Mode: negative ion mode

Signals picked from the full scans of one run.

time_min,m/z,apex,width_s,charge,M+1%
4.18,756.195,3.9e1,4,-,-
4.18,112.990,6.1e0,9,-,-
4.19,385.115,2.0e1,7,-,-
4.19,207.033,1.9e1,5,-,-
4.19,205.052,1.0e1,5,-,-
4.19,581.177,8.1e0,5,-,-
4.19,477.060,3.5e1,3,-,-
4.20,469.979,3.4e1,4,-,-
4.20,164.049,3.3e1,3,-,-
4.20,163.043,2.8e1,4,-,-
4.21,149.024,3.1e1,3,-,-
4.21,152.047,2.4e1,2,-,-
4.21,115.004,2.3e1,3,-,-
4.22,225.048,1.4e1,4,-,-
4.22,748.257,1.3e1,4,-,-
4.22,135.047,1.2e1,3,-,-
4.23,133.017,2.9e1,2,-,-
4.23,115.924,1.1e1,9,-,-
4.23,100.935,8.1e0,4,-,-
4.24,146.940,1.4e1,6,-,-
4.25,771.234,5.6e1,3,-,-
4.25,747.245,4.1e1,5,-,-
4.25,648.079,3.7e1,4,-,-
4.25,790.998,1.8e1,3,-,-
4.26,661.135,5.3e1,3,-,-
4.26,646.555,2.1e1,2,-,-
4.27,1241.222,3.7e1,2,-,-
4.27,681.127,3.7e1,3,-,-
4.27,405.158,2.2e1,4,-,-
4.27,663.107,1.7e1,6,-,-
4.27,614.205,1.3e1,4,-,-
4.28,262.076,3.2e1,3,-,-
4.28,613.211,1.8e1,3,-,-
4.29,335.048,5.7e1,3,-,-
4.29,161.046,4.7e1,4,-,-
4.29,101.026,4.1e1,4,-,-
4.29,277.128,4.0e1,4,-,-
4.29,784.133,1.3e1,6,-,-
4.30,113.024,3.0e1,3,-,-
4.30,183.012,1.5e1,14,-,-
